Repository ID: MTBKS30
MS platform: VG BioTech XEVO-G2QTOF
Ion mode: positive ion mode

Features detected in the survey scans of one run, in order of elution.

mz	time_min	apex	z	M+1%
648.290	5.09	1.7e2	-	-
725.370	5.11	2.5e2	-	-
547.216	5.11	2.3e2	-	-
761.142	5.11	1.9e2	-	-
643.177	5.14	2.7e2	-	-
631.266	5.14	1.6e2	-	-
158.959	5.18	3.5e2	-	-
512.198	5.18	2.7e2	-	-
169.974	5.18	1.4e2	-	-
623.162	5.20	1.6e2	-	-
137.097	5.20	1.3e2	-	-
525.174	5.22	4.4e2	-	-
554.233	5.22	4.0e2	-	-
439.290	5.22	3.7e2	-	-
647.257	5.22	2.1e2	-	-
149.928	5.22	1.4e2	-	-
648.218	5.22	1.3e2	-	-
112.015	5.22	1.3e2	-	-
646.266	5.23	3.7e2	-	-
519.206	5.23	3.6e2	-	-
670.223	5.23	2.4e2	-	-
763.140	5.23	1.6e2	-	-
527.180	5.25	1.6e2	-	-
628.175	5.25	1.4e2	-	-
513.180	5.25	1.4e2	-	-
225.152	5.25	1.2e2	-	-
627.182	5.26	3.7e2	-	-
513.217	5.26	2.3e2	-	-
195.140	5.26	1.4e2	-	-
1218.329	5.31	2.3e2	-	-
594.179	5.31	2.0e2	-	-
1119.378	5.32	4.2e2	1	77
1119.331	5.32	3.2e2	-	-
583.214	5.32	3.1e2	-	-
747.145	5.32	2.8e2	-	-
745.133	5.32	1.6e2	-	-
1121.343	5.32	1.4e2	-	-
632.290	5.34	4.3e2	-	-
576.310	5.34	3.2e2	-	-
1021.380	5.34	3.0e2	-	-
467.249	5.34	2.4e2	-	-
125.061	5.34	2.1e2	-	-
584.224	5.34	1.9e2	-	-
211.137	5.34	1.9e2	-	-
672.222	5.34	1.7e2	-	-
437.223	5.34	1.5e2	-	-
581.208	5.36	2.6e2	1	35
449.114	5.36	2.1e2	-	-
130.966	5.36	1.4e2	-	-
595.187	5.38	3.9e2	-	-
613.192	5.38	3.4e2	-	-
453.270	5.38	2.6e2	-	-
112.018	5.38	1.8e2	-	-
628.261	5.38	1.8e2	-	-
185.155	5.39	2.8e2	-	-
485.263	5.39	1.9e2	-	-
167.141	5.39	1.8e2	-	-
628.286	5.40	4.0e2	-	-
485.245	5.40	2.0e2	-	-
580.189	5.40	1.6e2	-	-
581.195	5.40	1.6e2	-	-
449.241	5.43	2.2e2	-	-
765.140	5.43	2.0e2	-	-
127.040	5.43	1.2e2	-	-
499.244	5.46	3.8e2	1	26
642.186	5.46	2.0e2	-	-
137.132	5.48	3.4e2	-	-
499.232	5.48	3.1e2	-	-
587.239	5.48	2.5e2	-	-
491.168	5.48	2.2e2	-	-
155.105	5.48	2.0e2	-	-
207.138	5.48	1.8e2	-	-
123.116	5.48	1.4e2	-	-
337.278	5.48	1.1e2	-	-
608.154	5.51	4.0e2	-	-
737.121	5.51	1.5e2	-	-
608.143	5.56	3.0e2	-	-
587.219	5.56	1.5e2	-	-
765.118	5.56	1.4e2	-	-
548.212	5.57	1.7e2	-	-
149.929	5.57	1.6e2	-	-
524.255	5.57	1.6e2	-	-
763.117	5.59	3.1e2	-	-
632.279	5.59	1.8e2	-	-
765.146	5.59	1.5e2	-	-
225.181	5.59	1.2e2	-	-
764.131	5.59	1.5e2	-	-
191.144	5.59	1.4e2	-	-
128.951	5.59	1.4e2	-	-
169.086	5.60	3.6e2	-	-
503.203	5.60	1.7e2	-	-
125.095	5.60	1.4e2	-	-
580.180	5.60	1.4e2	-	-
1295.483	5.60	1.3e2	-	-
602.288	5.60	1.2e2	-	-
583.222	5.61	3.0e2	-	-
449.106	5.61	2.8e2	-	-
465.191	5.62	3.0e2	-	-
169.083	5.62	2.4e2	-	-
225.151	5.62	1.1e2	-	-
355.099	5.63	1.7e2	-	-
614.238	5.63	1.3e2	-	-
139.110	5.63	2.6e2	-	-
566.211	5.63	2.0e2	-	-
675.232	5.64	4.2e2	-	-
186.957	5.64	1.5e2	-	-
154.990	5.64	1.2e2	-	-
567.219	5.65	3.4e2	-	-
130.967	5.65	2.2e2	-	-
542.251	5.65	2.8e2	-	-
609.169	5.65	1.3e2	-	-
591.158	5.65	1.3e2	-	-
1289.152	5.66	2.4e2	-	-
163.038	5.66	2.2e2	-	-
307.264	5.66	1.9e2	-	-
139.113	5.66	1.6e2	-	-
967.376	5.66	1.5e2	2	172
157.121	5.66	1.4e2	-	-
561.288	5.66	1.4e2	-	-
630.254	5.66	1.2e2	-	-
967.642	5.66	1.1e2	-	-
1290.504	5.69	3.2e2	-	-
481.188	5.69	2.9e2	-	-
169.977	5.69	2.6e2	-	-
525.256	5.69	2.0e2	-	-
499.192	5.69	1.7e2	-	-
135.117	5.69	1.6e2	-	-
211.132	5.69	1.5e2	-	-
567.163	5.69	1.4e2	-	-
1305.501	5.69	1.4e2	-	-
142.122	5.69	1.4e2	-	-
525.266	5.70	2.8e2	-	-
343.290	5.70	2.2e2	-	-
539.197	5.70	2.1e2	-	-
630.277	5.70	1.6e2	-	-
544.239	5.70	1.5e2	-	-
171.141	5.70	1.1e2	-	-
158.964	5.71	4.2e2	-	-
565.138	5.71	3.7e2	1	34
636.342	5.71	2.7e2	-	-
130.964	5.71	2.1e2	-	-
639.183	5.71	2.0e2	-	-
313.574	5.72	1.4e2	-	-
567.245	5.72	1.3e2	-	-
657.193	5.72	1.3e2	-	-
110.020	5.74	2.4e2	-	-
602.309	5.74	1.9e2	-	-
565.199	5.74	1.8e2	-	-
395.325	5.75	1.3e2	-	-
213.148	5.75	1.1e2	-	-
628.279	5.76	3.2e2	-	-
541.211	5.76	2.3e2	-	-
395.334	5.76	2.1e2	-	-
505.225	5.76	2.1e2	-	-
433.164	5.76	1.7e2	-	-
467.255	5.76	1.6e2	-	-
127.041	5.76	1.1e2	-	-
385.216	5.78	3.9e2	-	-
451.249	5.79	2.5e2	-	-
581.197	5.79	2.4e2	-	-
644.257	5.79	2.0e2	-	-
493.187	5.84	4.3e2	-	-
583.226	5.84	3.3e2	-	-
465.198	5.84	1.8e2	-	-
570.230	5.86	2.8e2	-	-
163.036	5.86	2.8e2	-	-
610.716	5.86	2.1e2	-	-
509.171	5.86	1.5e2	-	-
749.103	5.86	1.2e2	-	-
609.108	5.89	3.0e2	-	-
793.106	5.89	2.2e2	-	-
1234.355	5.89	1.6e2	-	-
239.161	5.89	1.6e2	-	-
171.136	5.89	1.2e2	-	-
630.263	5.89	1.2e2	-	-
632.287	5.91	3.7e2	-	-
609.078	5.91	2.1e2	-	-
543.285	5.91	1.8e2	-	-
183.136	5.91	1.5e2	-	-
121.102	5.91	1.1e2	-	-
485.192	5.95	2.7e2	-	-
355.102	5.95	2.3e2	-	-
465.225	5.95	1.9e2	-	-
909.440	5.96	4.3e2	-	-
661.395	5.96	2.2e2	-	-
429.199	5.96	1.2e2	-	-
147.928	5.96	1.1e2	-	-
130.049	5.96	1.1e2	-	-
447.218	5.97	2.8e2	-	-
546.193	5.97	1.5e2	-	-
153.129	5.98	1.6e2	-	-
634.299	5.98	1.5e2	-	-
528.205	5.98	1.5e2	-	-
662.273	5.99	3.4e2	1	51
589.213	6.00	3.1e2	-	-
662.251	6.00	2.3e2	1	49
493.169	6.01	1.9e2	-	-
543.277	6.01	1.1e2	-	-
303.567	6.02	4.3e2	-	-
171.145	6.02	1.2e2	-	-
139.110	6.02	1.2e2	-	-
295.229	6.03	1.4e2	-	-
551.229	6.03	1.3e2	-	-
302.571	6.03	1.3e2	-	-
293.210	6.03	1.2e2	-	-
199.990	6.04	1.3e2	-	-
573.262	6.05	2.3e2	-	-
527.189	6.05	1.4e2	-	-
112.518	6.05	1.2e2	-	-
225.153	6.05	1.2e2	-	-
503.203	6.08	3.2e2	-	-
186.956	6.08	2.9e2	-	-
171.993	6.08	2.8e2	-	-
188.955	6.08	1.8e2	-	-
147.931	6.08	1.8e2	-	-
113.018	6.08	1.5e2	-	-
151.109	6.08	1.5e2	-	-
128.950	6.09	2.1e2	-	-
149.931	6.09	1.4e2	-	-
628.245	6.09	1.4e2	-	-
777.374	6.09	1.3e2	-	-
503.214	6.10	2.5e2	-	-
565.203	6.10	2.4e2	-	-
495.211	6.10	1.2e2	-	-
628.267	6.10	1.9e2	1	43
606.243	6.10	1.4e2	-	-
625.217	6.11	1.5e2	-	-
157.998	6.11	1.3e2	-	-
453.271	6.11	1.1e2	-	-
579.224	6.11	2.1e2	-	-
169.974	6.11	1.7e2	-	-
634.303	6.11	3.4e2	-	-
130.966	6.11	3.0e2	-	-
497.234	6.12	1.4e2	-	-
453.248	6.12	1.8e2	-	-
510.176	6.12	1.8e2	-	-
154.991	6.12	1.6e2	-	-
564.205	6.12	1.1e2	-	-
581.206	6.13	2.0e2	-	-
622.191	6.13	3.6e2	-	-
128.949	6.13	2.8e2	-	-
624.217	6.13	2.1e2	-	-
213.144	6.13	1.5e2	-	-
449.117	6.13	1.4e2	-	-
130.049	6.13	1.2e2	-	-
449.233	6.14	1.8e2	-	-
195.141	6.14	1.5e2	-	-
142.122	6.14	1.3e2	-	-
229.114	6.14	1.1e2	-	-
497.229	6.14	3.2e2	-	-
449.100	6.14	1.6e2	-	-
777.370	6.14	1.5e2	-	-
592.282	6.14	1.4e2	-	-
102.033	6.14	1.2e2	-	-
560.301	6.15	1.3e2	-	-
532.241	6.15	2.7e2	-	-
130.968	6.15	2.0e2	-	-
625.196	6.15	1.6e2	-	-
560.286	6.16	3.2e2	-	-
663.297	6.16	3.1e2	-	-
553.187	6.16	2.6e2	1	50
149.928	6.16	1.5e2	-	-
691.327	6.16	1.3e2	-	-
190.960	6.16	1.2e2	-	-
355.109	6.16	1.2e2	-	-
628.259	6.16	3.5e2	-	-
629.260	6.16	2.4e2	-	-
447.214	6.16	1.6e2	-	-
110.019	6.16	4.3e2	-	-
295.224	6.16	2.1e2	-	-
184.984	6.16	1.9e2	-	-
314.634	6.16	1.7e2	-	-
111.522	6.16	1.5e2	-	-
191.168	6.16	1.4e2	-	-
503.205	6.16	1.2e2	-	-
153.127	6.17	2.5e2	-	-
624.195	6.17	2.0e2	-	-
158.001	6.17	1.4e2	-	-
684.239	6.17	1.3e2	-	-
553.180	6.18	4.4e2	-	-
163.040	6.18	3.3e2	-	-
169.977	6.18	2.4e2	-	-
171.146	6.18	1.4e2	-	-
532.260	6.18	4.3e2	1	27
528.293	6.18	1.7e2	-	-
223.988	6.18	1.7e2	-	-
533.247	6.18	1.7e2	-	-
139.986	6.18	1.5e2	-	-
169.085	6.18	1.1e2	-	-
547.233	6.18	1.1e2	-	-
147.930	6.18	1.4e2	-	-
560.272	6.18	2.3e2	-	-
628.274	6.18	1.8e2	-	-
561.292	6.18	1.7e2	-	-
396.335	6.18	1.6e2	-	-
616.285	6.19	3.6e2	-	-
688.253	6.19	2.6e2	-	-
609.176	6.19	2.2e2	-	-
454.263	6.19	1.7e2	-	-
142.126	6.19	1.5e2	-	-
497.224	6.19	3.0e2	-	-
467.246	6.19	2.0e2	-	-
609.154	6.19	3.4e2	-	-
567.162	6.19	2.6e2	-	-
688.269	6.19	2.5e2	-	-
623.177	6.19	2.1e2	-	-
244.193	6.19	1.7e2	-	-
171.991	6.19	1.7e2	-	-
617.296	6.20	1.2e2	-	-
355.100	6.20	1.2e2	-	-
628.239	6.20	1.9e2	-	-
442.311	6.20	1.3e2	-	-
441.298	6.21	3.7e2	-	-
500.258	6.21	1.6e2	-	-
612.281	6.21	1.2e2	-	-
616.292	6.21	2.4e2	-	-
493.181	6.21	2.3e2	-	-
158.003	6.21	1.5e2	-	-
127.039	6.21	1.2e2	-	-
541.204	6.22	4.3e2	1	33
295.226	6.22	2.3e2	-	-
689.356	6.22	1.5e2	-	-
612.264	6.22	1.5e2	-	-
528.305	6.22	1.4e2	-	-
639.168	6.22	4.4e2	1	40
541.214	6.22	4.1e2	-	-
163.042	6.22	2.6e2	-	-
494.189	6.22	1.3e2	-	-
465.211	6.22	1.1e2	-	-
449.108	6.22	3.0e2	-	-
689.370	6.23	1.1e2	-	-
609.166	6.23	3.7e2	-	-
623.214	6.23	1.2e2	-	-
691.254	6.23	2.0e2	-	-
90.506	6.23	1.7e2	-	-
159.964	6.23	1.1e2	-	-
133.101	6.26	1.8e2	-	-
617.285	6.26	1.7e2	-	-
541.198	6.26	1.7e2	-	-
148.063	6.26	1.3e2	-	-
102.033	6.26	1.2e2	-	-
163.037	6.27	3.3e2	-	-
483.239	6.27	2.8e2	-	-
113.018	6.27	1.5e2	-	-
128.948	6.27	1.2e2	-	-
91.504	6.27	1.2e2	-	-
634.301	6.27	4.1e2	1	46
169.974	6.27	1.9e2	-	-
712.184	6.27	1.7e2	1	37
130.050	6.27	1.3e2	-	-
184.986	6.28	2.8e2	-	-
712.174	6.28	2.0e2	-	-
169.121	6.28	1.9e2	-	-
657.263	6.28	1.9e2	-	-
139.986	6.28	1.7e2	-	-
603.298	6.28	2.8e2	-	-
199.989	6.28	1.5e2	-	-
295.230	6.29	2.3e2	-	-
635.317	6.29	1.9e2	-	-
197.153	6.29	1.4e2	-	-
157.999	6.29	1.1e2	-	-
616.302	6.29	2.8e2	-	-
111.523	6.29	1.3e2	-	-
708.353	6.29	3.4e2	-	-
603.275	6.30	2.1e2	-	-
453.269	6.30	1.6e2	-	-
188.958	6.30	1.2e2	-	-
600.307	6.30	1.9e2	-	-
565.216	6.31	2.6e2	-	-
745.305	6.31	1.7e2	-	-
139.991	6.31	1.3e2	-	-
112.517	6.31	1.3e2	-	-
527.195	6.31	1.8e2	-	-
156.990	6.31	1.2e2	-	-
459.313	6.31	1.2e2	-	-
423.290	6.32	4.1e2	-	-
441.301	6.32	2.8e2	-	-
183.136	6.32	1.8e2	-	-
113.016	6.32	1.7e2	-	-
566.165	6.33	1.6e2	-	-
549.170	6.33	1.6e2	-	-
657.251	6.33	1.5e2	-	-
127.038	6.33	1.3e2	-	-
219.174	6.34	2.8e2	-	-
303.564	6.34	2.7e2	-	-
546.220	6.34	1.9e2	-	-
169.126	6.34	1.6e2	-	-
609.174	6.34	1.6e2	-	-
1075.364	6.34	1.2e2	-	-
1070.400	6.34	3.7e2	-	-
570.230	6.34	2.8e2	-	-
1091.327	6.34	2.5e2	1	47
526.203	6.35	2.3e2	-	-
121.102	6.35	1.4e2	-	-
512.198	6.35	1.1e2	-	-
523.196	6.36	2.2e2	-	-
295.225	6.36	1.7e2	-	-
573.248	6.36	1.7e2	-	-
337.275	6.36	1.4e2	-	-
171.991	6.36	1.1e2	-	-
